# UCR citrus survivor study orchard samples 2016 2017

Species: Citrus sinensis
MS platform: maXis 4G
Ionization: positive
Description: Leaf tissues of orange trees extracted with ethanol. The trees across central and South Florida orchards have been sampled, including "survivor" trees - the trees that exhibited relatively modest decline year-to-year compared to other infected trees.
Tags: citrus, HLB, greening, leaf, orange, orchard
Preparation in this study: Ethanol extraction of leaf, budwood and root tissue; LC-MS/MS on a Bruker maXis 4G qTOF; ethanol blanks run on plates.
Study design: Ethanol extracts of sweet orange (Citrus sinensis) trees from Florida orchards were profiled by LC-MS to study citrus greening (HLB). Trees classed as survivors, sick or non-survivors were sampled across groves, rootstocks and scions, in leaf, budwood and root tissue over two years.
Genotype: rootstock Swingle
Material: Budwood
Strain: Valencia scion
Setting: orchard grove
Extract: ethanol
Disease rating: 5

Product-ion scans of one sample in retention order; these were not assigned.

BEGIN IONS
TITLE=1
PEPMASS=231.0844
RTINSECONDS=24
129.1076 6
143.0968 6
169.0443 7
170.9973 7
173.0973 5
174.0452 6
174.1030 6
184.1190 6
185.0370 9
189.0186 6
207.0135 7
214.0520 8
215.0597 8
231.0840 100
END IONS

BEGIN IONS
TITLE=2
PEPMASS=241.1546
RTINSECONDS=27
115.0490 3
126.0696 3
143.0213 3
164.0673 4
165.0605 4
173.0608 6
177.0441 4
187.0315 3
189.0562 5
194.0822 3
196.0986 4
220.0577 3
237.0104 3
241.1552 100
END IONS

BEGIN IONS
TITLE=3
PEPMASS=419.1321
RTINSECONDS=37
85.0284 56
127.0371 44
145.0517 67
177.0094 13
185.0150 13
203.0233 67
221.0359 33
234.0572 17
245.0352 16
263.0457 34
286.0797 99
323.0653 33
341.0753 20
409.1010 100
END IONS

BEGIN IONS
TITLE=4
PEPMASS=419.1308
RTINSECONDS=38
139.0388 31
140.0428 25
158.0838 16
171.0103 100
194.0583 18
203.0250 16
260.0573 75
285.0124 23
286.0797 24
306.8799 17
314.0894 23
323.0616 19
352.0152 18
384.7869 17
END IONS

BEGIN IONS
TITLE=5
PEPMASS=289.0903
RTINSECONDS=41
91.0404 13
200.0858 20
201.0855 16
202.0486 13
228.9650 15
229.0843 15
245.1100 15
251.0672 19
253.0060 13
267.0647 35
274.1024 16
287.0389 14
287.1105 100
289.0867 54
END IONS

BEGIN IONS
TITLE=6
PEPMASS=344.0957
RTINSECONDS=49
115.0376 6
122.0734 5
138.0536 35
168.0206 7
171.0687 6
182.0436 42
183.0405 6
233.0532 5
253.0935 5
264.9132 8
268.0623 6
270.1805 6
342.0493 6
344.0930 100
END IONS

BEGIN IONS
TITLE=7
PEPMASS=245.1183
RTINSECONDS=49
131.0498 11
151.0782 6
173.1028 7
175.0404 8
188.0506 7
189.0543 37
199.0795 6
201.0588 9
213.0450 6
223.1743 7
229.0836 17
236.9753 7
243.1066 8
245.1183 100
END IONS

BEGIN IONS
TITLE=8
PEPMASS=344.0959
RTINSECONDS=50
81.0328 5
116.0656 6
126.0636 5
138.0531 70
139.0565 6
181.0546 7
182.0434 10
219.1043 5
256.8854 5
258.1612 7
290.8796 6
330.3706 10
340.8953 7
344.0941 100
END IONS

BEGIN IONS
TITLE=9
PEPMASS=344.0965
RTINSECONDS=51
138.0537 32
179.0343 8
204.0215 7
215.0684 7
229.0064 7
229.0825 8
231.0985 7
243.0466 7
261.1777 7
314.0198 7
318.9950 7
319.0743 7
342.2111 10
344.0963 100
END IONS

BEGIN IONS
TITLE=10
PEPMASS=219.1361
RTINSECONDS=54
84.9630 19
90.9778 10
132.0943 29
143.9991 10
157.0801 12
160.0569 12
160.0745 32
171.0568 10
174.1391 12
175.0842 10
188.9733 9
196.9239 20
209.0499 12
219.1396 100
END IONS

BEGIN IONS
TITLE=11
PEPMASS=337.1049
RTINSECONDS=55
129.1018 9
165.0758 10
173.0430 24
174.0242 31
194.9093 13
256.8946 11
285.0510 12
291.0082 11
291.0542 16
291.8797 10
312.9247 15
331.2184 10
335.0764 10
337.1065 100
END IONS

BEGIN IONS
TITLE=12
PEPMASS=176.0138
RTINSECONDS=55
84.9618 63
102.0991 48
106.9898 60
125.0023 83
129.9843 46
130.0077 60
132.0057 40
145.0320 54
150.0157 88
152.9929 87
156.9797 38
166.0019 67
176.0133 100
END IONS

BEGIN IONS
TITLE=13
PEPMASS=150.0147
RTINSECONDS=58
90.0657 15
99.0045 11
102.9724 10
103.0738 13
121.0994 9
122.0136 12
123.0839 10
124.0238 9
127.0083 9
127.1445 13
128.0225 18
130.9569 8
132.0000 8
150.0175 100
END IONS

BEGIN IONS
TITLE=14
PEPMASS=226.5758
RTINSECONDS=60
142.0740 24
143.9584 28
147.0569 24
152.9503 30
156.9694 27
161.9693 26
175.0414 72
185.0601 42
201.0868 41
204.0491 33
211.0758 58
213.0539 100
214.0616 95
215.0665 43
END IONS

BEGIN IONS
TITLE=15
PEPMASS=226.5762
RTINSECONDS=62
131.0499 63
155.0847 54
159.0431 48
159.9677 34
167.0728 33
175.0391 100
184.9723 88
187.0726 51
189.0523 35
209.0785 26
213.0537 43
214.0642 47
215.0670 72
216.9764 33
END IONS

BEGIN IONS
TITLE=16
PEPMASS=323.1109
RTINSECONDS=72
113.8593 6
141.0171 4
147.0136 5
163.0960 9
211.0019 5
213.0501 6
234.1284 5
244.0620 4
259.1371 5
281.0764 14
321.1062 6
321.1331 9
321.1745 4
323.1092 100
END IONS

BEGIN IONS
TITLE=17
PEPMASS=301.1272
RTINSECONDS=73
81.0682 44
121.0640 100
166.1046 31
175.0331 39
180.0394 33
211.1491 41
226.9874 40
231.0286 44
243.0952 33
259.1021 73
261.0536 41
265.1138 40
280.9392 34
293.0917 32
END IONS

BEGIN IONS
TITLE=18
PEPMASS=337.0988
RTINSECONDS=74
105.0178 7
127.0390 8
137.0638 8
145.0534 5
147.0417 11
155.0658 7
161.0581 9
167.0677 6
179.0355 7
231.0788 6
298.0297 5
312.9268 6
335.1297 5
337.0945 100
END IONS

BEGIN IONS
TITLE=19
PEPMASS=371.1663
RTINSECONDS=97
91.0529 4
123.1147 4
124.0409 8
147.0447 15
177.0549 15
202.1130 4
250.0700 6
268.0816 7
291.0554 4
327.0096 6
327.1592 5
353.1014 5
369.0591 4
371.1675 100
END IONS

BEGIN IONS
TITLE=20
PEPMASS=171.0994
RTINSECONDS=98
78.9988 10
97.0038 12
130.0109 36
143.9947 8
148.0176 38
150.0175 14
152.9516 12
162.0092 10
171.0968 100
END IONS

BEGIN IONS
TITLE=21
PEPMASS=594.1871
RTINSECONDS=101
147.0444 6
175.0388 24
207.0668 100
208.0665 8
337.1053 11
351.0617 5
369.1190 32
370.1215 8
490.1347 5
592.2546 7
594.1932 14
END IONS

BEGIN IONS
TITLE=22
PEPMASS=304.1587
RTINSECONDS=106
114.1030 7
145.0285 27
177.0548 100
248.1284 6
290.1462 4
END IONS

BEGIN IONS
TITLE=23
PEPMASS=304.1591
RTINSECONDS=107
114.1049 6
117.0341 5
131.1290 4
145.0284 29
149.0575 6
177.0552 100
248.1312 7
259.1000 16
290.1429 5
END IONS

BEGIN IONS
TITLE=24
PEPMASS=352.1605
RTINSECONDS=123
111.0805 40
145.0533 36
146.0525 28
192.0599 24
195.1025 46
231.0517 41
249.0594 100
299.1103 25
303.0486 76
328.0597 24
333.0513 83
334.1005 22
342.0611 80
352.1571 62
END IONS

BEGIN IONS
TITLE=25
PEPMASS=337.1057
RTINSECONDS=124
153.0149 7
177.0961 9
206.0834 7
208.0899 10
241.0177 10
271.0963 8
272.0683 14
275.1201 8
281.0697 7
287.0387 6
313.0644 7
314.0539 6
335.1122 8
337.1052 100
END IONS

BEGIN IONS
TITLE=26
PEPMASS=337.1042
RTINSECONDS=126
133.0289 7
174.0744 8
176.9982 12
177.0182 7
177.0514 8
272.0577 10
281.0728 7
281.2835 8
287.0802 10
293.0770 7
296.0733 17
307.0748 7
326.0800 9
337.1031 100
END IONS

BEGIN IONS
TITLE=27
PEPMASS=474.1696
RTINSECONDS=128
127.0335 22
177.0553 12
185.0974 49
186.1055 21
203.0699 21
204.0736 6
207.1359 9
245.0766 5
325.1092 8
430.1786 100
431.1847 19
432.1807 5
471.1883 5
474.1680 89
END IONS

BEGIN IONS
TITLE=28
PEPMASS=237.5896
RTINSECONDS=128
91.0557 21
116.9852 9
127.0340 47
147.0464 9
175.0401 29
176.0423 8
186.1104 15
187.0393 23
203.0708 100
204.0772 16
207.0403 12
217.0860 10
230.0918 52
231.0973 9
END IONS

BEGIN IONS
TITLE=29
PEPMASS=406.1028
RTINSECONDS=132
85.0278 21
128.0421 12
177.0078 13
177.0557 13
185.0560 17
186.0737 12
195.0070 15
229.0800 12
256.0513 20
292.7982 12
333.0834 14
370.9124 14
404.1119 12
406.1006 100
END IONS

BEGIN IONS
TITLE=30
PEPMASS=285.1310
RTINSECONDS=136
124.9894 2
140.9891 2
142.9526 2
175.0478 3
178.1245 2
182.0868 3
194.0647 4
215.0587 2
228.0613 2
262.9386 2
264.0747 2
264.7413 2
272.9974 2
285.1299 100
END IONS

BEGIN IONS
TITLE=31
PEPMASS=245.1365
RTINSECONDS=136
97.0292 84
101.0605 88
111.0433 72
125.1259 56
131.0504 100
134.9986 58
159.0430 89
180.0469 74
184.0888 63
185.0624 70
190.0643 82
193.0565 72
223.1027 84
233.0878 56
END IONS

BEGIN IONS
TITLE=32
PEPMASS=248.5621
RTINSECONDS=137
143.0025 7
151.0383 100
152.0426 6
161.0184 18
177.0068 11
179.0255 12
185.0091 6
203.0205 31
221.0333 23
233.0396 5
237.0528 54
237.2374 8
246.0574 42
247.0618 7
END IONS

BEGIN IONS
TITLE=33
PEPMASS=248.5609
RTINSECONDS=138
121.0678 12
151.0419 100
152.0397 18
161.0125 17
179.0235 31
189.0010 13
203.0244 34
230.0886 17
233.0295 14
237.0550 87
237.1144 22
237.2099 13
246.0609 56
247.0455 14
END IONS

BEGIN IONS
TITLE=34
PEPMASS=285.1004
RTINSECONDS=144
98.9806 24
176.0219 17
185.0225 16
197.0575 20
217.1164 16
219.0193 19
233.0757 81
242.0802 100
244.9433 17
251.0858 90
261.0494 19
264.0616 28
265.1420 18
271.1052 18
END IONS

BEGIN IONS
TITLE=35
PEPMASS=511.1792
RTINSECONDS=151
121.0287 8
188.0709 19
207.0662 16
212.0719 9
242.1178 53
243.1230 11
260.1240 22
281.0791 14
407.1332 9
425.1434 43
426.1557 9
508.1812 73
509.1879 27
511.1786 100
END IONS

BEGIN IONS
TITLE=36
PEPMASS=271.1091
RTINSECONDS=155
107.0478 24
142.0403 7
148.0403 8
192.0099 8
194.0856 7
210.0542 10
231.0887 11
237.0917 8
259.0392 9
259.7745 13
260.1007 35
267.9409 9
269.1075 100
271.1098 19
END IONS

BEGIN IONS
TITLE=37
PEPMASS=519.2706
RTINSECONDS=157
121.1039 11
160.0759 14
177.0501 16
207.0649 20
283.0587 24
307.0546 12
313.0687 100
314.0765 21
343.0848 19
355.1192 15
498.4885 16
507.4987 20
517.1634 16
519.2736 45
END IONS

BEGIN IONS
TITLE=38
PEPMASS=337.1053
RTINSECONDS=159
123.0447 10
147.0474 10
161.0949 9
177.0521 16
187.0467 9
190.0657 8
202.9823 12
206.0556 9
207.0675 24
222.0292 11
237.0671 10
262.9855 9
294.9132 12
337.1038 100
END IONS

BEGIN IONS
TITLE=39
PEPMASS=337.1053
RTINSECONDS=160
98.9757 11
159.1091 15
175.0393 33
177.0539 16
207.0645 56
219.0177 16
245.9530 9
271.0584 17
280.0816 11
296.9151 9
315.0901 64
324.0900 15
333.1169 10
337.1031 100
END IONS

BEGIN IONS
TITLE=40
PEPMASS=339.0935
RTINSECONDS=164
97.0300 9
133.0292 9
145.0301 25
177.0552 39
179.0710 25
219.0162 10
221.0324 11
263.0649 14
272.0632 15
281.0685 15
313.0581 10
321.0962 23
337.0612 17
337.1053 100
END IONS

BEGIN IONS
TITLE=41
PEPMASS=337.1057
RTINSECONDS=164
127.0356 9
131.0511 14
143.0048 9
159.0717 9
161.0137 13
177.0558 16
179.0736 14
263.0636 8
272.0621 10
281.0722 11
287.0683 9
296.0750 11
296.9187 10
337.1040 100
END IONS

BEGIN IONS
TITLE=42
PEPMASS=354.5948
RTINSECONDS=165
85.0294 23
153.0206 25
177.0565 38
179.0330 27
201.0537 24
237.0294 30
291.0417 17
303.0851 52
304.0916 19
322.0875 19
325.0736 46
334.0831 40
337.1069 18
343.0876 100
END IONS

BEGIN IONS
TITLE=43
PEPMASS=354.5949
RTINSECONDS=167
85.0279 28
137.0587 19
150.0659 16
153.0199 35
177.0555 31
201.0570 60
207.0638 24
237.0252 35
293.0808 20
305.0850 20
325.0771 43
334.0852 44
337.1169 21
343.0898 100
END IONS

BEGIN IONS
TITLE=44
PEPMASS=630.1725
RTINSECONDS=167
85.0296 7
129.0553 9
147.0648 8
153.0187 18
177.0576 11
303.0865 100
304.0895 16
377.0551 9
395.0632 8
449.1478 17
465.1386 17
476.1171 13
611.2006 10
630.1733 39
END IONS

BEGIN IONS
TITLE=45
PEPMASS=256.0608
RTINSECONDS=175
147.0444 17
175.0386 51
177.0092 20
189.0533 17
203.0221 34
205.0525 34
207.0646 100
213.0454 28
221.0380 15
222.0429 17
227.0709 26
229.0489 37
252.9533 35
256.0603 30
END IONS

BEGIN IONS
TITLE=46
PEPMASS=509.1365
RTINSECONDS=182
145.0489 16
162.0610 17
168.0913 15
175.0354 33
176.0487 17
191.0830 46
207.0643 39
281.0781 25
307.1243 42
377.1983 17
473.2165 37
494.1798 100
495.1832 44
509.1319 61
END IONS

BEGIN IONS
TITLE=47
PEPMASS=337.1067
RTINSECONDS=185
121.0655 6
145.0665 8
146.9986 6
175.0342 10
207.0673 10
213.0673 8
244.0686 6
256.1238 7
287.1368 7
304.0902 7
306.0817 7
307.0019 7
326.0868 8
337.1036 100
END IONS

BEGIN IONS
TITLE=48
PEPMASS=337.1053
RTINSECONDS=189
119.0509 9
140.9718 8
177.0552 10
246.0601 7
250.0520 7
263.0834 9
275.0816 11
279.0534 10
284.0778 8
294.8434 6
294.9106 7
306.9315 8
328.1568 7
337.1042 100
END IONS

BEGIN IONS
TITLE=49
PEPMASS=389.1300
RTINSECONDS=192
97.0284 9
207.0652 10
213.0596 10
222.0693 23
255.0617 6
256.0749 13
265.0850 24
276.0767 9
279.1391 6
285.0836 37
294.0869 39
307.0908 11
328.1010 8
337.1065 100
END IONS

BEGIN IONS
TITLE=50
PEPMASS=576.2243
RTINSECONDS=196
88.0394 16
132.0121 17
139.0564 12
145.0481 27
161.0650 12
192.0376 33
207.0647 21
257.1262 15
338.1157 12
344.0305 11
573.1257 21
574.1314 12
574.2461 19
576.2322 100
END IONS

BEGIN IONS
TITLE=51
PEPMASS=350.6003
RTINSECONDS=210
175.0382 12
185.0128 14
201.0559 23
203.0228 19
221.0361 26
272.0603 26
281.0677 46
293.0818 21
315.0804 100
323.0678 13
324.0848 11
325.1053 31
326.1093 12
337.1039 17
END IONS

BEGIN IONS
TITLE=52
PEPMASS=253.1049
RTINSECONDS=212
121.0628 26
123.0411 100
125.9885 12
137.0549 30
140.9167 10
158.9999 19
165.0918 19
178.0383 13
179.0733 30
181.0779 20
193.0867 10
234.9436 18
237.1310 15
253.1042 100
END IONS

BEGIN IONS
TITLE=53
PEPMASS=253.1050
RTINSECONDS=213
107.0085 9
123.0418 34
133.0957 10
137.0595 57
141.0510 8
163.1100 11
166.0674 10
179.0659 21
191.0694 10
229.9930 11
235.1266 8
241.0535 14
245.9715 12
253.1028 100
END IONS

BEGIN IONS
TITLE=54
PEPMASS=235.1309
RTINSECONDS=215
113.9662 8
118.9429 9
146.9958 9
193.0453 7
201.1349 6
219.1341 7
219.1854 6
220.2011 6
235.1307 100
END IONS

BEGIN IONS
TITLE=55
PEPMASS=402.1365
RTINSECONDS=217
105.0343 32
143.0000 13
217.0634 15
221.0317 27
226.0671 42
235.0758 40
263.0464 14
269.0867 100
277.0845 18
278.0883 20
298.0901 28
307.0860 17
350.1115 58
353.1700 16
END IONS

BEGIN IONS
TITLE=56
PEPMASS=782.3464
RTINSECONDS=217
125.0594 23
187.1118 27
215.1091 44
359.1431 23
395.1725 100
396.1727 27
521.1963 23
539.2161 25
557.2244 92
558.2252 24
597.2177 22
615.2318 72
661.2777 23
701.2612 53
END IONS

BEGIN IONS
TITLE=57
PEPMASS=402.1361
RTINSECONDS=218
105.0336 63
153.0527 28
161.0114 30
177.0561 20
203.0229 46
226.0692 38
235.0587 29
238.0452 18
269.0860 100
278.0933 43
287.0543 18
298.0906 69
311.0977 30
350.1201 49
END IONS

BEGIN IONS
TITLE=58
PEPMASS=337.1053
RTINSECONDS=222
85.0310 6
163.1481 5
168.0659 4
177.0112 5
193.0793 4
229.0970 5
240.2017 6
268.1226 4
274.9959 4
294.1258 11
306.1074 4
312.9394 9
317.0934 5
337.1016 100
END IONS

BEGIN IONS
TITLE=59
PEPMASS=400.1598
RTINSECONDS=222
81.0338 10
134.0593 100
135.0630 13
145.0257 9
212.0961 9
266.1355 8
275.1013 9
279.0691 12
296.1122 34
318.1346 20
319.1311 9
350.0691 11
369.1617 17
389.1327 14
END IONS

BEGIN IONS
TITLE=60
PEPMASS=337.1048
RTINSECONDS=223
81.0557 7
170.1014 8
209.0836 15
218.1070 8
224.0598 7
231.0983 7
251.1428 8
266.9615 9
276.8570 9
283.0861 8
292.1880 8
294.9172 13
313.1165 7
337.1057 100
END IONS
